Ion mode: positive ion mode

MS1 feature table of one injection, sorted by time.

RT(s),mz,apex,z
635,128.038,7.1e0,-
635,108.910,4.1e0,-
636,187.939,2.5e1,-
637,119.967,1.2e1,-
637,291.901,1.1e1,-
637,189.941,1.0e1,-
637,126.974,8.1e0,-
637,108.965,7.1e0,-
637,211.441,7.1e0,-
637,110.987,5.1e0,-
637,131.983,3.0e0,-
638,142.997,2.1e1,-
638,185.933,1.4e1,-
639,100.964,2.1e1,-
639,108.525,1.1e1,-
639,171.158,7.1e0,-
640,354.313,2.4e1,-
640,391.307,1.0e1,-
640,100.444,3.0e0,-
642,241.898,1.4e1,-
642,100.378,3.0e0,-
643,116.976,1.1e1,-
643,179.005,1.1e1,-
644,184.938,2.1e1,-
644,143.000,2.0e1,-
644,109.976,1.2e1,-
644,102.516,9.1e0,-
644,101.077,8.2e0,-
645,182.974,2.5e1,-
645,153.972,1.3e1,-
646,284.919,1.0e1,-
647,155.980,5.9e0,-
647,692.631,3.0e0,-
648,135.980,2.5e1,-
648,111.977,7.9e0,-
648,109.519,7.1e0,-
649,154.976,2.2e1,-
649,102.513,1.4e1,-
649,149.034,8.4e0,-
651,140.958,2.7e1,-
651,293.902,1.7e1,-
651,125.970,1.5e1,-
652,101.080,1.8e1,-
653,100.964,1.7e1,-
653,110.987,8.7e0,-
653,106.916,4.1e0,-
654,135.932,4.1e0,-
655,301.879,7.2e0,-
656,100.225,8.1e0,-
656,128.042,6.2e0,-
657,306.910,8.1e0,-
657,189.942,8.1e0,-
657,146.968,6.1e0,-
657,426.856,4.1e0,-
657,281.276,3.0e0,-
659,179.081,8.1e0,-
659,314.928,5.1e0,-
660,100.969,1.5e1,-
660,153.139,9.1e0,-
660,130.976,6.5e0,-
661,158.015,1.1e1,-
661,113.023,9.1e0,-
661,155.982,7.1e0,-
661,112.521,4.1e0,-
663,140.961,2.7e1,-
664,185.936,2.1e1,-
664,187.939,2.0e1,-
664,171.162,9.1e0,-
664,133.939,9.1e0,-
664,103.971,8.1e0,-
665,102.513,1.6e1,-
665,265.911,8.1e0,-
666,128.961,1.4e1,-
666,108.521,1.0e1,-
666,112.525,7.1e0,-
667,111.525,1.9e1,-
667,224.006,7.1e0,-
667,109.520,6.1e0,-
668,119.965,1.5e1,-
668,223.996,7.1e0,-
669,143.001,1.5e1,-
669,112.967,1.5e1,-
669,102.515,1.1e1,-
671,187.936,2.2e1,-
671,124.969,1.1e1,-
671,281.061,7.1e0,-
671,282.243,5.1e0,-
672,114.970,2.0e1,-
672,135.979,1.8e1,-
672,391.306,1.3e1,-
672,267.914,1.2e1,-
672,111.980,1.1e1,-
672,293.899,1.1e1,-
672,286.926,5.5e0,-
673,189.939,1.3e1,-
673,183.929,1.1e1,-
674,102.016,9.1e0,-
674,110.976,7.1e0,-
674,202.439,6.0e0,-
675,112.022,2.6e1,-
675,149.942,1.4e1,-
676,182.976,2.7e1,-
676,154.974,1.9e1,-
677,111.975,6.0e0,-
677,211.445,5.1e0,-
678,178.999,1.2e1,-
678,283.881,7.1e0,-
678,254.870,7.1e0,-
680,108.524,1.3e1,-
680,284.929,1.1e1,-
680,149.029,9.1e0,-
680,133.934,4.1e0,-
680,225.445,3.0e0,-
682,140.959,2.3e1,-
682,153.973,1.4e1,-
682,252.869,1.0e1,-
683,140.963,1.8e1,-
683,184.936,1.8e1,-
683,111.522,1.2e1,-
683,146.969,9.1e0,-
683,223.078,7.1e0,-
684,142.999,1.8e1,-
684,149.940,9.1e0,-
684,108.913,5.2e0,-
685,101.077,2.2e1,-
685,313.925,1.3e1,-
686,241.900,1.8e1,-
686,242.901,7.1e0,-
686,102.097,6.1e0,-
687,100.381,7.1e0,-
687,155.979,5.1e0,-
687,186.004,5.1e0,-
687,146.963,4.1e0,-
688,111.525,1.2e1,-
688,109.519,4.1e0,-
689,291.899,1.0e1,-
689,100.922,6.8e0,-
690,102.089,6.1e0,-
691,100.170,4.1e0,-
692,154.978,1.8e1,-
692,109.978,1.3e1,-
692,128.959,9.4e0,-
692,171.160,8.1e0,-
692,281.066,6.1e0,-
692,113.020,5.1e0,-
693,108.521,1.2e1,-
693,103.971,7.1e0,-
693,144.970,6.1e0,-
694,189.935,1.4e1,-
694,124.969,1.1e1,-
694,119.964,1.0e1,-
695,135.981,1.9e1,-
695,185.936,1.3e1,-
695,297.105,1.2e1,-
695,295.910,7.1e0,-
695,174.967,5.1e0,-
696,250.877,1.6e1,-
696,185.998,7.1e0,-
696,116.980,7.1e0,-
697,182.976,2.6e1,-
698,100.965,1.8e1,-
699,111.977,5.1e0,-
699,202.438,4.1e0,-
701,111.526,1.7e1,-
701,109.519,4.1e0,-
702,108.522,1.4e1,-
702,118.967,6.1e0,-
702,306.913,6.1e0,-
703,109.977,1.2e1,-
703,256.949,5.6e0,-
703,102.971,5.1e0,-
704,100.680,5.1e0,-
705,144.981,8.1e0,-
705,179.003,8.1e0,-
706,241.897,1.7e1,-
706,119.970,1.1e1,-
706,102.013,8.1e0,-
707,121.966,3.0e0,-
708,100.966,2.1e1,-
708,165.996,4.1e0,-
709,135.983,1.6e1,-
709,184.937,1.6e1,-
709,112.967,1.3e1,-
710,155.976,6.1e0,-
710,236.955,4.1e0,-
711,182.975,2.4e1,-
711,111.526,1.7e1,-
712,143.000,2.3e1,-
712,281.067,1.1e1,-
712,153.138,1.0e1,-
712,128.040,9.1e0,-
712,267.919,7.1e0,-
712,109.520,5.1e0,-
713,181.936,1.7e1,-
713,250.886,1.1e1,-
713,185.997,9.1e0,-
713,108.913,6.1e0,-
714,141.998,1.5e1,-
714,297.103,1.0e1,-
714,108.971,9.1e0,-
714,183.975,6.2e0,-
715,185.937,1.7e1,-
716,135.978,2.2e1,-
716,161.980,9.1e0,-
717,147.942,1.9e1,-
717,282.300,1.2e1,-
718,245.896,1.9e1,-
718,616.509,1.5e1,-
718,109.978,1.1e1,-
718,660.532,9.1e0,-
718,224.001,9.1e0,-
719,241.903,1.9e1,-
720,252.875,1.3e1,-
720,103.972,7.1e0,-
721,187.936,2.7e1,-
721,137.976,2.2e1,-
721,106.911,5.1e0,-
722,572.467,2.2e1,-
722,116.983,8.1e0,-
724,245.892,1.5e1,-
724,161.976,7.1e0,-
725,297.105,1.6e1,-
725,223.081,5.1e0,-
726,211.443,5.1e0,-
727,108.523,1.2e1,-
727,423.354,9.1e0,-
727,149.036,7.4e0,-
728,186.996,1.7e1,-
728,396.358,1.4e1,-
729,109.977,1.3e1,-
729,183.939,1.0e1,-
731,260.911,7.1e0,-
732,186.938,1.0e1,-
732,109.520,7.1e0,-
734,291.905,1.6e1,-
735,135.983,2.2e1,-
735,100.321,5.4e0,-
736,189.945,1.0e1,-
737,102.515,1.3e1,-
737,108.911,6.0e0,-
737,126.970,5.1e0,-
737,159.977,3.0e0,-
738,140.963,2.1e1,-
738,241.897,1.7e1,-
738,100.480,8.3e0,-
738,102.019,7.1e0,-
738,133.935,4.2e0,-
739,112.524,1.5e1,-
739,113.019,1.1e1,-
739,111.528,1.1e1,-
739,313.930,1.0e1,-
739,149.027,6.1e0,-
740,156.997,1.3e1,-
740,410.383,7.1e0,-
740,109.517,6.1e0,-
740,135.941,4.1e0,-
741,102.969,7.7e0,-
742,141.972,2.7e1,-
742,300.879,7.1e0,-
742,102.136,3.3e0,-
743,116.977,9.4e0,-
743,114.080,7.1e0,-
743,267.289,5.1e0,-
744,144.976,6.1e0,-
744,130.978,5.1e0,-
745,109.975,9.1e0,-
745,100.079,6.1e0,-
745,172.997,3.0e0,-
746,135.977,1.7e1,-
746,252.875,1.3e1,-
748,187.941,1.6e1,-
748,391.307,1.4e1,-
748,254.874,9.1e0,-
749,158.970,1.7e1,-
749,147.953,1.6e1,-
749,183.933,1.3e1,-
749,109.979,9.1e0,-
749,174.969,8.1e0,-
750,101.077,2.1e1,-
750,187.935,1.7e1,-
750,245.901,1.6e1,-
751,263.909,5.7e0,-
752,100.968,1.8e1,-
752,140.957,1.3e1,-
752,183.972,5.2e0,-
753,252.879,1.0e1,-
753,161.987,6.1e0,-
754,109.519,1.1e1,-
755,181.935,1.1e1,-
756,137.973,2.0e1,-
756,371.122,2.0e1,-
756,102.516,1.3e1,-
756,102.015,5.9e0,-
756,108.910,4.1e0,-
757,381.107,2.6e1,-
757,137.976,2.0e1,-
757,297.105,1.8e1,-
758,187.939,2.1e1,-
758,103.971,1.1e1,-
758,380.342,4.1e0,-
759,100.965,2.1e1,-
759,114.963,1.3e1,-
759,283.282,9.1e0,-
759,102.097,8.9e0,-
760,205.096,2.1e1,-
760,222.006,1.1e1,-
761,158.973,2.2e1,-
761,245.895,1.6e1,-
761,128.961,6.5e0,-
761,101.108,5.1e0,-
762,113.026,1.4e1,-
762,102.513,1.3e1,-
762,177.068,5.1e0,-
765,101.080,2.3e1,-
765,144.976,1.3e1,-
765,172.993,6.1e0,-
765,283.868,5.1e0,-
766,154.979,1.5e1,-
767,142.998,2.2e1,-
767,244.901,1.3e1,-
767,108.523,1.3e1,-
767,189.940,1.2e1,-
767,281.067,1.0e1,-
768,100.970,1.0e1,-
768,254.875,6.1e0,-
768,205.100,5.1e0,-
769,224.005,1.6e1,-
769,100.177,5.9e0,-
769,130.972,5.1e0,-
771,124.969,9.1e0,-
772,101.077,2.3e1,-
772,256.932,1.1e1,-
772,223.079,6.1e0,-
772,126.981,5.1e0,-
773,135.981,2.2e1,-
773,140.960,9.6e0,-
773,183.975,9.4e0,-
773,101.248,4.1e0,-
774,186.994,2.5e1,-
774,286.922,9.1e0,-
774,113.022,6.9e0,-
775,112.523,1.2e1,-
775,157.000,1.2e1,-
775,153.138,9.1e0,-
776,392.306,5.1e0,-
777,147.940,2.3e1,-
777,149.031,1.2e1,-
777,153.967,9.6e0,-
777,101.111,4.0e0,-
779,137.975,1.7e1,-
779,154.976,1.7e1,-
781,149.944,1.6e1,-
781,109.518,5.1e0,-
781,291.267,3.0e0,-
782,187.934,1.7e1,-
782,291.903,1.1e1,-
783,143.001,2.3e1,-
783,391.309,1.2e1,-
783,429.355,3.0e0,-
785,147.948,1.7e1,-
785,678.524,1.1e1,-
785,161.978,7.1e0,-
786,153.136,8.4e0,-
786,116.976,8.1e0,-
786,108.971,4.1e0,-
787,297.102,1.6e1,-
788,158.973,1.2e1,-
788,590.467,1.0e1,-
788,267.918,6.1e0,-
789,100.966,1.7e1,-
789,106.914,1.1e1,-
790,700.615,3.0e0,-
792,272.895,8.1e0,-
793,391.305,1.3e1,-
793,144.993,9.8e0,-
794,245.898,2.2e1,-
794,101.078,2.1e1,-
794,109.519,6.1e0,-
794,180.978,4.1e0,-
795,149.034,1.4e1,-
795,100.417,5.1e0,-
795,146.963,5.1e0,-
797,100.468,7.1e0,-
797,747.620,4.1e0,-
798,142.996,1.8e1,-
798,241.901,1.5e1,-
798,284.924,1.2e1,-
798,137.977,1.2e1,-
798,102.517,1.1e1,-
799,158.973,1.7e1,-
799,293.905,1.1e1,-
799,100.359,6.1e0,-
800,135.977,1.6e1,-
800,102.014,8.5e0,-
801,102.514,1.5e1,-
802,111.526,1.7e1,-
802,185.935,1.0e1,-
803,100.969,2.1e1,-
803,149.037,1.3e1,-
803,116.972,1.3e1,-
